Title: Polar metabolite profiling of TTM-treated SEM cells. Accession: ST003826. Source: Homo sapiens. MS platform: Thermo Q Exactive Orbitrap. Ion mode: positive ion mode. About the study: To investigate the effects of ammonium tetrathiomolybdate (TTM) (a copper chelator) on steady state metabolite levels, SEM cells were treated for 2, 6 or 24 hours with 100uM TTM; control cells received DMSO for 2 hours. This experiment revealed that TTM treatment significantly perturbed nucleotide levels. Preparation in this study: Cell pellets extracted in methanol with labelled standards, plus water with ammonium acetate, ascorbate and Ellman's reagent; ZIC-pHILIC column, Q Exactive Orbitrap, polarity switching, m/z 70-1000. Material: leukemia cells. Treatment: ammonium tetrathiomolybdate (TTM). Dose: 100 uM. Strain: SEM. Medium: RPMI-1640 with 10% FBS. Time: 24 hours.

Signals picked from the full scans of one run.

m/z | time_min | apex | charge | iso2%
192.087 | 9.43 | 6.3e6 | 1 | -
298.114 | 9.43 | 3.6e6 | - | -
252.108 | 9.45 | 1.7e6 | - | -
193.083 | 9.45 | 8.8e5 | - | -
180.087 | 9.47 | 8.5e6 | - | -
74.097 | 9.47 | 6.8e6 | - | -
156.077 | 9.47 | 2.5e6 | - | -
215.064 | 9.47 | 1.1e6 | - | -
130.050 | 9.49 | 2.4e7 | - | -
144.066 | 9.49 | 5.3e6 | 1 | -
118.080 | 9.49 | 1.1e6 | - | -
162.077 | 9.51 | 3.2e7 | 1 | 1
102.055 | 9.51 | 3.5e6 | 1 | -
150.077 | 9.51 | 9.0e5 | - | -
148.061 | 9.53 | 8.3e7 | 1 | 1
136.061 | 9.53 | 9.1e6 | - | -
165.089 | 9.53 | 5.9e6 | - | -
106.050 | 9.53 | 5.1e6 | - | -
154.075 | 9.53 | 4.5e6 | - | -
84.045 | 9.53 | 4.2e6 | 1 | -
76.040 | 9.53 | 2.2e6 | - | -
216.064 | 9.53 | 2.1e6 | 1 | -
262.051 | 9.58 | 8.4e6 | 1 | 3
399.146 | 9.58 | 4.6e6 | 1 | -
367.140 | 9.58 | 4.2e6 | 1 | -
184.082 | 9.62 | 9.8e5 | - | -
270.149 | 9.64 | 3.5e6 | - | -
242.127 | 9.66 | 1.1e6 | - | -
104.107 | 9.68 | 1.2e7 | - | -
137.064 | 9.68 | 1.3e6 | - | -
176.104 | 9.68 | 1.1e6 | - | -
688.137 | 9.70 | 2.8e6 | 1 | -
159.077 | 9.70 | 1.0e6 | - | -
527.054 | 9.72 | 2.1e6 | 1 | -
118.050 | 9.72 | 1.1e6 | - | -
505.071 | 9.74 | 5.6e7 | 1 | 8
136.061 | 9.74 | 2.7e7 | - | -
176.056 | 9.74 | 1.9e6 | - | -
306.076 | 9.74 | 1.4e6 | 1 | -
508.075 | 9.76 | 6.9e6 | 1 | 8
